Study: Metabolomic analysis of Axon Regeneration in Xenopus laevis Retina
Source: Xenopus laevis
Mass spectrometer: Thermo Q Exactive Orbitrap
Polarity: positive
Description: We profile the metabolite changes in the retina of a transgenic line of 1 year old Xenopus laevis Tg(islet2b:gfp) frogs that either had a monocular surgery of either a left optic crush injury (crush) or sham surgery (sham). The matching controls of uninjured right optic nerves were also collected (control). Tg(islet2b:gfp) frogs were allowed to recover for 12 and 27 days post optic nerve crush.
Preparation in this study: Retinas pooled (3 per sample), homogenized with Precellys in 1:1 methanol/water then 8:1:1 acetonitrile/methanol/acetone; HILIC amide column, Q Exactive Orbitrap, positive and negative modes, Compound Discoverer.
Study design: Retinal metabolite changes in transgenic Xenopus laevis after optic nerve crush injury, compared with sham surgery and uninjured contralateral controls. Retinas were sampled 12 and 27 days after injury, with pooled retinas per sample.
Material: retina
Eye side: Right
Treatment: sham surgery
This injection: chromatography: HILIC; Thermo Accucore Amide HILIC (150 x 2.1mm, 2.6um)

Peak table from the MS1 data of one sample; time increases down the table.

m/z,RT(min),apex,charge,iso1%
380.336,2.65,2.7e5,-,-
254.189,2.65,2.7e5,-,-
550.627,2.65,2.7e5,-,-
209.201,2.65,2.6e5,-,-
529.270,2.65,2.6e5,-,-
232.205,2.65,2.6e5,-,-
454.372,2.65,2.5e5,-,-
740.461,2.65,2.5e5,-,-
327.133,2.65,2.5e5,-,-
498.398,2.65,2.5e5,-,-
713.443,2.65,2.5e5,-,-
250.201,2.65,2.5e5,-,-
483.164,2.65,2.4e5,-,-
703.377,2.65,2.4e5,-,-
195.098,2.65,2.4e5,-,-
560.414,2.65,2.4e5,-,-
516.387,2.65,2.4e5,-,-
424.362,2.65,2.3e5,-,-
390.335,2.65,2.3e5,-,-
773.442,2.65,2.3e5,-,-
569.312,2.65,2.3e5,-,-
330.310,2.65,2.3e5,-,-
396.382,2.65,2.2e5,-,-
280.190,2.65,2.2e5,-,-
394.322,2.65,2.2e5,-,-
830.500,2.65,2.2e5,-,-
87.092,2.75,8.1e5,-,-
121.016,2.75,4.0e5,-,-
100.112,2.75,3.9e5,-,-
285.326,2.75,3.0e5,-,-
91.054,2.75,2.5e5,-,-
789.267,2.75,2.5e5,-,-
87.695,2.75,1.8e5,-,-
87.694,2.75,1.8e5,-,-
468.388,2.75,1.7e5,-,-
300.308,2.75,1.4e5,-,-
620.435,2.80,1.5e6,1,33
288.289,2.80,1.5e6,1,14
576.409,2.80,1.5e6,1,36
532.383,2.80,1.5e6,1,28
313.320,2.80,1.4e6,1,22
132.102,2.80,1.3e6,-,-
324.150,2.80,1.3e6,1,26
242.283,2.80,1.2e6,-,-
296.294,2.80,1.2e6,-,-
270.315,2.80,1.2e6,1,26
476.305,2.80,1.2e6,1,30
312.289,2.80,1.2e6,1,18
352.181,2.80,1.2e6,1,25
277.113,2.80,1.1e6,1,19
488.356,2.80,1.1e6,1,24
349.182,2.80,1.1e6,-,-
374.340,2.80,1.1e6,1,21
299.305,2.80,1.0e6,-,-
610.370,2.80,1.0e6,1,32
359.221,2.80,1.0e6,-,-
118.123,2.80,1.0e6,-,-
365.156,2.80,1.0e6,-,-
597.338,2.80,1.0e6,-,-
285.327,2.80,1.0e6,-,-
270.278,2.80,1.0e6,1,20
409.182,2.80,1.0e6,-,-
139.123,2.80,9.9e5,-,-
180.058,2.80,9.5e5,-,-
285.289,2.80,9.2e5,-,-
366.291,2.80,9.2e5,1,22
553.312,2.80,9.1e5,-,-
321.130,2.80,8.6e5,-,-
271.274,2.80,8.4e5,-,-
566.344,2.80,8.3e5,1,28
520.331,2.80,8.3e5,-,-
215.125,2.80,8.2e5,-,-
133.076,2.80,8.2e5,-,-
132.003,2.80,8.1e5,-,-
195.122,2.80,8.1e5,-,-
198.097,2.80,8.1e5,-,-
130.159,2.80,8.0e5,-,-
393.208,2.80,7.9e5,-,-
354.408,2.80,7.8e5,-,-
654.396,2.80,7.8e5,1,44
330.199,2.80,7.7e5,-,-
708.487,2.80,7.4e5,1,43
641.364,2.80,7.3e5,1,35
338.260,2.80,7.2e5,-,-
388.392,2.80,7.1e5,-,-
522.318,2.80,7.1e5,-,-
698.422,2.80,7.1e5,1,35
119.118,2.80,7.0e5,-,-
81.045,2.80,7.0e5,-,-
493.312,2.80,7.0e5,-,-
631.299,2.80,6.9e5,1,24
208.117,2.80,6.9e5,-,-
95.061,2.80,6.8e5,-,-
336.236,2.80,6.8e5,-,-
330.314,2.80,6.8e5,-,-
258.278,2.80,6.8e5,-,-
212.149,2.80,6.7e5,-,-
587.273,2.80,6.6e5,-,-
195.098,2.80,6.5e5,-,-
444.331,2.80,6.4e5,1,35
277.104,2.80,6.4e5,-,-
509.286,2.80,6.4e5,-,-
153.138,2.80,6.3e5,-,-
581.364,2.80,6.3e5,1,24
127.123,2.80,6.3e5,-,-
453.208,2.80,6.2e5,-,-
196.205,2.80,6.2e5,-,-
414.335,2.80,6.1e5,-,-
537.338,2.80,6.1e5,1,29
388.240,2.80,5.9e5,1,23
233.078,2.80,5.9e5,-,-
564.357,2.80,5.9e5,-,-
111.092,2.80,5.8e5,-,-
685.390,2.80,5.8e5,-,-
371.091,2.80,5.7e5,-,-
210.134,2.80,5.6e5,-,-
437.234,2.80,5.5e5,-,-
195.149,2.80,5.4e5,-,-
331.208,2.80,5.4e5,-,-
836.520,2.80,5.4e5,1,61
116.107,2.80,5.3e5,-,-
144.982,2.80,5.3e5,-,-
123.079,2.80,5.3e5,-,-
478.291,2.80,5.3e5,-,-
228.232,2.80,5.3e5,-,-
155.144,2.80,5.2e5,-,-
302.283,2.80,5.2e5,-,-
114.128,2.80,5.1e5,-,-
313.197,2.80,5.1e5,-,-
111.055,2.80,5.1e5,-,-
190.086,2.80,5.0e5,-,-
69.045,2.80,5.0e5,-,-
71.082,2.80,5.0e5,-,-
393.285,2.80,5.0e5,-,-
675.325,2.80,4.9e5,-,-
342.336,2.80,4.9e5,-,-
308.242,2.80,4.8e5,-,-
272.294,2.80,4.5e5,-,-
599.388,2.80,4.5e5,1,34
483.247,2.80,4.4e5,-,-
374.261,2.80,4.4e5,-,-
752.514,2.80,4.3e5,1,41
342.101,2.80,4.3e5,-,-
495.089,2.80,4.3e5,-,-
158.154,2.80,4.3e5,-,-
497.234,2.80,4.2e5,-,-
254.283,2.80,4.2e5,-,-
838.535,2.80,4.1e5,-,-
155.117,2.80,4.1e5,-,-
449.286,2.80,4.1e5,-,-
251.184,2.80,4.0e5,-,-
328.232,2.80,4.0e5,-,-
460.268,2.80,3.9e5,1,31
193.133,2.80,3.9e5,-,-
719.351,2.80,3.8e5,1,45
481.260,2.80,3.8e5,-,-
387.086,2.80,3.8e5,-,-
240.180,2.80,3.8e5,-,-
286.309,2.80,3.7e5,-,-
543.247,2.80,3.7e5,-,-
203.175,2.80,3.7e5,-,-
200.237,2.80,3.6e5,-,-
268.211,2.80,3.5e5,-,-
376.356,2.80,3.5e5,-,-
541.260,2.80,3.5e5,-,-
115.123,2.80,3.4e5,-,-
571.299,2.80,3.4e5,-,-
252.143,2.80,3.3e5,-,-
172.169,2.80,3.3e5,-,-
186.185,2.80,3.3e5,-,-
214.216,2.80,3.3e5,-,-
405.052,2.80,3.2e5,-,-
148.096,2.80,3.2e5,-,-
405.260,2.80,3.2e5,-,-
400.305,2.80,3.2e5,-,-
160.133,2.80,3.2e5,-,-
239.148,2.80,3.2e5,-,-
421.316,2.80,3.2e5,-,-
273.084,2.80,3.2e5,-,-
138.043,2.80,3.2e5,-,-
340.356,2.80,3.1e5,-,-
499.220,2.80,3.1e5,-,-
242.247,2.80,3.1e5,-,-
97.076,2.80,3.0e5,-,-
625.390,2.80,3.0e5,-,-
729.416,2.80,2.9e5,-,-
665.464,2.80,2.9e5,-,-
615.325,2.80,2.9e5,-,-
334.286,2.80,2.9e5,-,-
230.247,2.80,2.8e5,-,-
81.988,2.80,2.8e5,-,-
340.257,2.80,2.7e5,-,-
220.205,2.80,2.7e5,-,-
220.090,2.80,2.7e5,-,-
652.409,2.80,2.7e5,-,-
482.404,2.80,2.6e5,-,-
286.273,2.80,2.6e5,-,-
550.626,2.80,2.6e5,-,-
146.980,2.80,2.5e5,-,-
119.085,2.80,2.5e5,-,-
434.266,2.80,2.4e5,-,-
362.304,2.80,2.4e5,-,-
669.416,2.80,2.4e5,-,-
786.473,2.80,2.4e5,-,-
218.190,2.80,2.3e5,-,-
576.431,2.80,2.3e5,-,-
372.258,2.80,2.2e5,-,-
121.974,2.80,2.2e5,-,-
106.065,2.80,2.2e5,-,-
696.435,2.80,2.1e5,-,-
394.322,2.80,2.1e5,-,-
250.201,2.80,2.1e5,-,-
796.539,2.80,2.1e5,-,-
472.361,2.80,2.0e5,-,-
526.430,2.80,2.0e5,-,-
479.094,2.80,2.0e5,-,-
327.133,2.80,2.0e5,-,-
784.487,2.80,1.9e5,-,-
428.257,2.80,1.9e5,-,-
296.242,2.80,1.9e5,-,-
659.581,2.80,1.9e5,-,-
635.365,2.80,1.9e5,-,-
390.335,2.80,1.9e5,-,-
498.399,2.80,1.8e5,-,-
209.201,2.80,1.7e5,-,-
594.295,2.80,1.7e5,-,-
342.372,2.80,1.6e5,-,-
658.507,2.80,1.6e5,-,-
524.314,2.80,1.6e5,-,-
101.107,2.80,1.6e5,-,-
213.232,2.80,1.5e5,-,-
183.100,2.80,1.5e5,-,-
570.455,2.80,1.5e5,-,-
525.286,2.80,1.5e5,-,-
394.351,2.80,1.5e5,-,-
87.692,2.80,1.5e5,-,-
362.247,2.80,1.4e5,-,-
241.169,2.80,1.4e5,-,-
74.097,2.84,1.4e6,-,-
316.211,3.07,1.5e6,1,19
146.117,3.07,1.4e6,1,12
368.424,3.07,1.4e6,1,28
166.072,3.07,1.2e6,-,-
88.112,3.07,1.1e6,-,-
346.309,3.07,1.1e6,1,28
228.231,3.07,1.0e6,1,20
282.315,3.07,1.0e6,1,25
352.181,3.07,9.9e5,1,27
344.227,3.07,9.8e5,1,18
228.268,3.07,9.6e5,1,14
154.072,3.07,9.4e5,-,-
388.253,3.07,9.2e5,1,17
125.107,3.07,9.1e5,-,-
432.279,3.07,8.9e5,1,20
178.072,3.07,8.8e5,-,-
300.201,3.07,8.0e5,1,13
263.088,3.07,8.0e5,-,-
326.377,3.07,7.8e5,1,24
348.325,3.07,7.7e5,1,28
313.320,3.07,7.3e5,1,16
167.154,3.07,7.3e5,-,-
318.278,3.07,6.9e5,1,34
314.304,3.07,6.8e5,1,19
476.305,3.07,6.8e5,-,-
576.409,3.07,6.7e5,1,42
286.309,3.07,6.3e5,1,24
272.257,3.07,6.2e5,1,13
139.123,3.07,6.1e5,-,-
217.104,3.07,6.0e5,-,-
620.435,3.07,5.9e5,1,48
305.156,3.07,5.8e5,1,14
312.361,3.07,5.5e5,1,26
299.305,3.07,5.5e5,1,21
324.150,3.07,5.5e5,-,-
532.383,3.07,5.3e5,1,35
285.289,3.07,5.3e5,1,24
159.027,3.07,5.3e5,-,-
205.079,3.07,5.2e5,-,-
175.001,3.07,5.2e5,-,-
288.289,3.07,5.2e5,-,-
118.086,3.07,5.2e5,-,-
261.130,3.07,5.1e5,1,10
520.331,3.07,5.0e5,1,23
271.273,3.07,5.0e5,-,-
664.461,3.07,4.9e5,1,35
273.166,3.07,4.9e5,1,16
270.278,3.07,4.8e5,-,-
258.278,3.07,4.7e5,-,-
182.190,3.07,4.6e5,1,14
242.283,3.07,4.6e5,1,13
95.061,3.07,4.5e5,-,-
250.104,3.07,4.5e5,-,-
312.289,3.07,4.5e5,-,-
196.205,3.07,4.4e5,1,14
81.045,3.07,4.4e5,-,-
488.357,3.07,4.1e5,1,31
270.315,3.07,4.0e5,-,-
340.393,3.07,3.8e5,1,27
708.487,3.07,3.6e5,1,34
124.087,3.07,3.6e5,-,-
210.134,3.07,3.5e5,-,-
87.092,3.07,3.5e5,-,-
402.356,3.07,3.5e5,1,25
338.260,3.07,3.5e5,1,24
236.150,3.07,3.3e5,-,-
285.327,3.07,3.3e5,1,17
200.054,3.07,3.3e5,-,-
564.357,3.07,3.3e5,1,34
610.369,3.07,3.2e5,1,41
635.365,3.07,3.1e5,1,37
349.182,3.07,3.1e5,-,-
69.045,3.07,3.1e5,-,-
328.232,3.07,3.0e5,-,-
123.079,3.07,3.0e5,-,-
337.145,3.07,3.0e5,-,-
599.388,3.07,2.8e5,1,32
388.240,3.07,2.7e5,1,31
118.123,3.07,2.7e5,-,-
91.054,3.07,2.7e5,-,-
208.117,3.07,2.7e5,-,-
752.513,3.07,2.6e5,1,36
608.383,3.07,2.6e5,1,23
374.340,3.07,2.6e5,1,35
566.344,3.07,2.6e5,1,41
393.208,3.07,2.6e5,-,-
227.154,3.07,2.6e5,-,-
428.372,3.07,2.5e5,-,-
654.395,3.07,2.5e5,1,46
132.102,3.07,2.3e5,-,-
444.330,3.07,2.3e5,-,-
522.318,3.07,2.3e5,-,-
254.153,3.07,2.3e5,-,-
316.320,3.07,2.2e5,-,-
71.082,3.07,2.2e5,-,-
365.156,3.07,2.2e5,-,-
409.182,3.07,2.2e5,-,-
212.149,3.07,2.1e5,-,-
308.242,3.07,2.1e5,-,-
698.422,3.07,2.1e5,-,-
272.294,3.07,2.1e5,-,-
652.409,3.07,2.1e5,1,25
195.098,3.07,2.1e5,-,-
296.294,3.07,2.0e5,-,-
437.234,3.07,2.0e5,1,9
553.312,3.07,1.9e5,-,-
493.312,3.07,1.9e5,1,26
97.076,3.07,1.9e5,-,-
195.122,3.07,1.9e5,-,-
371.091,3.07,1.9e5,-,-
430.388,3.07,1.9e5,-,-
331.208,3.07,1.9e5,-,-
388.393,3.07,1.8e5,-,-
180.058,3.07,1.7e5,-,-
133.076,3.07,1.7e5,-,-
537.338,3.07,1.7e5,-,-
268.211,3.07,1.7e5,-,-
321.130,3.07,1.7e5,1,30
198.097,3.07,1.6e5,-,-
641.364,3.07,1.6e5,1,40
313.197,3.07,1.6e5,-,-
240.180,3.07,1.5e5,-,-
581.364,3.07,1.5e5,-,-
114.128,3.07,1.5e5,-,-
193.133,3.07,1.5e5,-,-
453.208,3.07,1.5e5,-,-
215.125,3.07,1.5e5,-,-
190.086,3.07,1.4e5,-,-
742.448,3.07,1.4e5,-,-
116.107,3.07,1.4e5,-,-
296.242,3.07,1.4e5,-,-
414.335,3.07,1.4e5,-,-
334.286,3.07,1.4e5,-,-
378.197,3.07,1.4e5,-,-
115.123,3.07,1.4e5,-,-
587.273,3.07,1.4e5,-,-
200.237,3.07,1.4e5,-,-
330.199,3.07,1.4e5,-,-
190.158,3.07,1.4e5,-,-
279.092,3.17,1.5e6,1,20
113.107,3.17,1.5e6,1,7
146.117,3.17,1.4e6,-,-
346.309,3.17,1.1e6,-,-
348.209,3.17,1.1e6,1,18
79.990,3.17,1.0e6,-,-
272.185,3.17,9.9e5,1,16
282.315,3.17,9.7e5,1,20
105.110,3.17,8.9e5,-,-
167.154,3.17,8.7e5,1,12
353.144,3.17,8.5e5,1,27
228.268,3.17,8.3e5,1,15
326.377,3.17,7.3e5,1,19
263.088,3.17,7.3e5,1,19
141.138,3.17,7.1e5,-,-
166.072,3.17,6.6e5,-,-
154.072,3.17,6.3e5,-,-
318.278,3.17,5.9e5,-,-
314.304,3.17,5.6e5,-,-
285.289,3.17,5.4e5,-,-
95.061,3.17,5.3e5,-,-
217.104,3.17,5.0e5,-,-
